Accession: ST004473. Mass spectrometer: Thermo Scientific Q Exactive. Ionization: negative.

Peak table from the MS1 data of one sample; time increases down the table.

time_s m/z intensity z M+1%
1002 157.053 4.5e4 - -
1003 116.035 8.5e4 - -
1003 313.931 7.9e4 - -
1004 278.001 7.1e4 - -
1005 270.003 2.5e5 - -
1005 146.966 3.4e5 - -
1005 156.998 1.4e5 - -
1006 96.939 2.1e5 - -
1006 121.014 5.7e4 - -
1007 95.980 4.0e5 - -
1007 192.958 3.0e5 - -
1008 112.986 2.5e5 - -
1008 97.000 2.1e5 - -
1008 95.010 1.3e5 - -
1008 271.999 9.3e4 - -
1008 167.983 5.3e4 - -
1008 156.928 3.1e5 - -
1008 162.940 2.5e5 - -
1009 96.977 2.9e5 - -
1009 116.035 8.0e4 - -
1009 117.056 6.4e4 - -
1009 145.098 4.2e4 - -
1010 96.939 1.9e5 - -
1010 365.052 8.2e4 - -
1010 161.944 6.9e4 - -
1011 94.951 1.1e5 - -
1011 196.945 9.7e4 - -
1011 116.978 8.7e4 - -
1011 134.926 5.4e4 - -
1011 88.998 5.1e4 - -
1011 130.041 4.3e4 - -
1011 232.902 1.7e5 - -
1011 270.935 6.8e4 - -
1011 117.955 4.5e4 - -
1011 150.947 4.1e4 - -
1011 330.956 4.1e4 - -
1011 139.994 3.7e4 - -
1012 160.949 3.4e5 - -
1012 292.924 1.8e5 - -
1012 330.880 1.5e5 - -
1012 238.859 1.2e5 - -
1012 334.838 1.0e5 - -
1012 160.968 9.1e4 - -
1012 296.901 6.7e4 - -
1012 139.976 5.4e4 - -
1012 99.009 4.9e4 - -
1012 298.862 4.7e4 - -
1012 110.072 4.6e4 - -
1012 116.960 2.3e5 - -
1012 230.913 1.3e5 - -
1012 121.031 1.1e5 - -
1012 290.935 1.0e5 - -
1012 95.986 7.1e4 - -
1012 89.051 5.3e4 - -
1012 336.818 4.4e4 - -
1013 156.001 2.4e5 - -
1013 256.947 1.8e5 - -
1013 98.974 1.2e5 - -
1013 95.010 1.2e5 - -
1013 132.946 6.9e4 - -
1013 130.135 5.4e4 - -
1013 254.891 5.3e4 - -
1013 292.828 4.4e4 - -
1013 180.041 4.3e4 - -
1014 141.070 3.2e5 - -
1014 294.903 3.1e5 - -
1014 140.963 2.9e5 - -
1014 252.893 2.4e5 - -
1014 212.957 2.4e5 - -
1014 97.000 1.7e5 - -
1014 296.882 1.2e5 - -
1014 196.926 1.2e5 - -
1014 216.994 7.7e4 - -
1014 255.971 4.5e4 - -
1014 358.800 4.4e4 - -
1014 72.969 3.7e4 - -
1014 116.035 9.2e4 - -
1014 143.970 8.9e4 - -
1015 256.966 1.1e5 - -
1015 94.951 1.1e5 - -
1015 320.844 5.2e4 - -
1015 96.939 1.8e5 - -
1015 194.908 1.6e5 - -
1015 276.854 1.4e5 - -
1015 374.927 6.2e4 - -
1015 272.895 5.8e4 - -
1015 144.973 5.5e4 - -
1015 158.925 4.7e4 - -
1016 314.906 2.7e5 - -
1016 280.908 1.4e5 - -
1016 156.005 1.1e5 - -
1016 95.010 1.1e5 - -
1016 222.885 1.1e5 - -
1016 118.952 6.3e4 - -
1016 320.862 5.2e4 - -
1016 412.883 5.2e4 - -
1016 402.847 4.8e4 - -
1016 378.904 4.5e4 - -
1016 165.050 4.1e4 - -
1016 270.906 4.0e4 - -
1017 318.864 2.1e5 - -
1017 216.929 1.9e5 - -
1017 214.940 1.7e5 - -
1017 180.952 1.4e5 - -
1017 342.826 8.1e4 - -
1017 198.963 7.5e4 - -
1017 240.890 6.9e4 - -
1017 282.888 6.0e4 - -
1017 122.025 4.8e4 - -
1017 276.950 3.8e5 - -
1017 260.880 2.6e5 - -
1017 326.852 1.9e5 - -
1017 334.896 1.9e5 - -
1017 400.868 1.5e5 - -
1017 274.961 1.3e5 - -
1017 256.921 1.2e5 - -
1017 136.991 1.2e5 - -
1017 362.912 1.1e5 - -
1017 238.917 1.0e5 - -
1017 304.870 1.0e5 - -
1017 336.888 8.2e4 - -
1017 386.873 7.4e4 - -
1017 358.857 7.2e4 - -
1017 107.036 7.1e4 - -
1017 312.917 6.1e4 - -
1017 148.973 4.9e4 - -
1017 388.852 4.1e4 - -
1017 160.993 3.6e4 - -
1018 384.894 3.0e5 - -
1018 342.883 2.0e5 - -
1018 358.953 1.1e5 - -
1018 396.909 1.1e5 - -
1018 82.030 1.0e5 - -
1018 322.893 9.2e4 - -
1018 109.041 8.9e4 - -
1018 304.889 8.0e4 - -
1018 288.896 7.9e4 - -
1018 378.886 7.2e4 - -
1018 264.960 6.4e4 - -
1018 424.829 6.3e4 - -
1018 432.816 5.5e4 - -
1018 180.977 3.9e4 - -
1018 239.040 3.9e4 - -
1018 336.971 3.4e5 - -
1018 310.878 2.8e5 - -
1018 400.925 2.6e5 - -
1018 240.973 2.2e5 - -
1018 264.934 1.7e5 - -
1018 320.919 8.1e4 - -
1018 254.932 5.8e4 - -
1018 206.911 5.5e4 - -
1018 177.987 5.4e4 - -
1018 136.017 4.4e4 - -
1019 376.964 4.0e5 - -
1019 408.855 9.3e4 - -
1019 424.886 8.5e4 - -
1019 468.876 8.5e4 - -
1019 224.916 6.3e4 - -
1019 262.819 3.8e4 - -
1019 296.943 9.6e4 - -
1019 490.858 7.7e4 - -
1019 378.962 6.9e4 - -
1019 460.889 5.9e4 - -
1020 198.966 1.4e5 - -
1020 350.870 1.2e5 - -
1020 178.963 8.3e4 - -
1020 444.934 6.7e4 - -
1020 386.949 6.5e4 - -
1020 404.896 4.4e4 - -
1021 442.935 4.0e5 - -
1021 144.975 3.4e5 - -
1021 380.935 3.3e5 - -
1021 134.973 2.7e5 - -
1021 482.928 2.2e5 - -
1021 466.896 2.2e5 - -
1021 194.906 2.0e5 - -
1021 346.938 1.8e5 - -
1021 428.941 1.4e5 - -
1021 206.950 1.2e5 - -
1021 248.940 9.6e4 - -
1021 80.012 9.0e4 - -
1021 182.989 8.9e4 - -
1021 416.842 8.8e4 - -
1021 330.943 8.8e4 - -
1021 272.922 8.0e4 - -
1021 454.881 6.7e4 - -
1021 127.047 5.1e4 - -
1021 244.963 3.9e5 - -
1021 376.907 3.4e5 - -
1021 99.037 2.6e5 - -
1021 418.974 2.4e5 - -
1021 361.993 2.3e5 - -
1021 548.900 2.0e5 - -
1021 392.881 2.0e5 - -
1021 452.902 1.5e5 - -
1021 320.914 1.5e5 - -
1021 416.899 1.3e5 - -
1021 370.899 1.1e5 - -
1021 158.939 1.1e5 - -
1021 544.941 1.1e5 - -
1021 356.964 1.0e5 - -
1021 482.871 9.8e4 - -
1021 506.889 8.6e4 - -
1021 432.873 8.6e4 - -
1021 176.044 8.4e4 - -
1021 261.979 8.1e4 - -
1021 467.957 7.9e4 - -
1021 254.961 7.7e4 - -
1021 137.028 6.5e4 - -
1021 588.892 6.3e4 - -
1021 299.006 5.3e4 - -
1021 345.954 5.2e4 - -
1022 458.967 2.8e5 - -
1022 408.912 2.8e5 - -
1022 240.947 2.3e5 - -
1022 490.915 2.0e5 - -
1022 474.884 1.9e5 - -
1022 268.924 1.9e5 - -
1022 427.965 1.7e5 - -
1022 402.917 1.4e5 - -
1022 534.904 9.5e4 - -
1022 82.003 7.9e4 - -
1022 427.957 6.3e4 - -
1022 572.861 6.2e4 - -
1022 498.845 6.1e4 - -
1022 322.001 3.1e5 - -
1022 131.083 3.0e5 - -
1022 232.966 2.3e5 - -
1022 564.931 1.5e5 - -
1022 353.949 1.5e5 - -
1022 177.983 1.3e5 - -
1022 306.919 9.5e4 - -
1022 540.970 9.5e4 - -
1022 646.934 8.7e4 - -
1022 206.975 8.0e4 - -
1022 283.023 8.0e4 - -
1022 272.958 7.3e4 - -
1022 129.006 6.2e4 - -
1023 101.981 2.4e5 - -
1023 362.988 2.1e5 - -
1023 556.887 1.9e5 - -
1023 572.918 1.8e5 - -
1023 436.928 1.7e5 - -
1023 205.974 1.7e5 - -
1023 354.925 1.4e5 - -
1023 500.977 1.4e5 - -
1023 248.961 1.2e5 - -
1023 93.046 1.2e5 - -
1023 248.986 2.5e5 - -
1024 223.125 4.0e5 - -
1024 144.975 3.6e5 - -
1024 458.910 2.8e5 - -
1024 330.964 2.2e5 - -
1024 181.086 2.1e5 - -
1024 346.957 1.9e5 - -
1024 462.938 1.8e5 - -
1024 232.925 1.5e5 - -
1024 232.979 1.4e5 - -
1024 247.104 1.1e5 - -
1024 444.991 1.1e5 - -
1024 498.902 1.1e5 - -
1024 388.922 9.9e4 - -
1024 387.267 9.2e4 - -
1025 304.940 3.7e5 - -
1025 540.913 3.7e5 - -
1025 196.994 3.6e5 - -
1025 524.938 3.6e5 - -
1025 606.942 3.2e5 - -
1025 592.947 2.4e5 - -
1025 305.191 2.0e5 - -
1025 428.960 1.6e5 - -
1025 510.944 1.6e5 - -
1025 630.903 1.1e5 - -
1025 174.955 1.1e5 - -
1025 533.977 1.0e5 - -
1025 263.147 1.0e5 - -
1025 486.983 1.0e5 - -
1025 345.219 9.0e4 - -
1025 712.907 8.4e4 - -
1026 141.966 3.1e5 - -
1026 564.874 1.1e5 - -
1026 568.986 3.2e5 - -
1026 674.951 2.5e5 - -
1026 654.922 2.1e5 - -
1026 509.968 1.9e5 - -
1026 246.857 1.6e5 - -
1026 638.891 1.6e5 - -
1026 518.931 1.6e5 - -
1026 580.906 1.5e5 - -
1026 213.086 1.5e5 - -
1026 151.040 1.4e5 - -
1026 451.975 1.3e5 - -
1026 328.794 1.2e5 - -
1026 452.985 1.0e5 - -
1026 618.923 9.2e4 - -
1027 696.933 3.9e5 - -
1027 166.994 3.5e5 - -
1027 532.954 2.1e5 - -
1027 600.934 2.0e5 - -
1027 84.991 1.2e5 - -
1027 496.949 9.8e4 - -
1027 443.996 2.2e5 - -
1027 130.061 1.8e5 - -
1027 227.005 1.7e5 - -
1027 156.998 1.4e5 - -
1027 673.975 1.3e5 - -
1027 736.925 1.3e5 - -
1027 126.956 9.0e4 - -
1028 322.995 2.7e5 - -
1028 606.999 2.4e5 - -
1028 646.878 1.6e5 - -
1028 245.997 1.5e5 - -
1028 838.957 1.4e5 - -
1028 212.091 1.3e5 - -
1028 548.928 1.3e5 - -
1028 430.984 1.2e5 - -
1028 141.194 1.1e5 - -
1028 354.961 1.0e5 - -
1028 140.985 8.9e4 - -
1028 436.964 8.8e4 - -
1028 413.944 5.2e4 - -
1028 412.967 2.6e5 - -
1028 660.956 1.6e5 - -
1028 247.105 1.6e5 - -
1028 756.954 1.4e5 - -
1028 329.175 1.2e5 - -
1029 314.969 3.1e5 - -
1029 778.935 2.8e5 - -
1029 744.912 2.0e5 - -
1029 575.988 1.8e5 - -
1029 422.968 1.7e5 - -
1029 663.918 1.6e5 - -
1029 280.979 1.3e5 - -
1029 198.075 1.0e5 - -
1029 140.009 1.0e5 - -
1030 248.997 3.4e5 - -
1030 101.011 1.2e5 - -
1030 708.943 1.2e5 - -
1030 546.962 1.2e5 - -
1030 876.969 1.1e5 - -
1030 127.047 9.2e4 - -
1030 451.983 3.7e5 - -
1030 120.017 3.2e5 - -
1030 98.975 2.8e5 - -
1030 565.941 2.5e5 - -
1030 495.947 2.3e5 - -
1030 662.909 1.9e5 - -
1030 264.008 1.6e5 - -
1031 475.950 4.0e5 - -
1031 180.041 2.3e5 - -
1031 659.981 2.1e5 - -
1031 591.972 1.9e5 - -
1031 595.463 1.7e5 - -
1031 536.948 3.1e5 - -
1031 236.065 2.8e5 - -
1031 647.944 2.4e5 - -
1031 545.481 1.3e5 - -
1031 484.468 1.1e5 - -
1032 307.998 1.7e5 - -
1032 541.978 1.6e5 - -
1032 201.026 1.1e5 - -
1032 404.004 3.7e5 - -
1032 573.956 2.3e5 - -
1032 181.035 1.6e5 - -
1032 329.980 1.5e5 - -
1032 82.003 1.4e5 - -
1032 140.988 1.3e5 - -
1033 676.965 4.0e5 - -
1033 594.962 3.8e5 - -
1033 582.981 3.6e5 - -
1033 224.016 3.4e5 - -
1033 602.977 2.9e5 - -
1033 775.444 2.6e5 - -
1033 262.876 2.6e5 - -
1033 688.946 2.5e5 - -
1033 528.932 2.2e5 - -
1033 592.977 2.0e5 - -
1033 770.949 2.0e5 - -
1033 137.028 1.8e5 - -
1033 426.737 1.6e5 - -
1033 283.264 7.7e4 - -
1034 505.473 4.0e5 - -
1034 635.963 3.8e5 - -
1034 712.964 3.0e5 - -
1034 561.976 2.7e5 - -
1034 512.958 2.7e5 - -
1034 607.974 1.5e5 - -
1034 650.990 1.4e5 - -
1034 292.011 1.2e5 - -
1034 413.003 3.7e5 - -
1034 99.038 2.7e5 - -
1034 517.955 2.5e5 - -
1034 764.942 2.2e5 - -
1034 140.799 1.9e5 - -
1034 741.982 1.5e5 - -
1034 203.033 1.5e5 - -
1034 520.973 1.4e5 - -
1034 578.451 1.3e5 - -
1035 733.940 3.8e5 - -
1035 651.937 3.0e5 - -
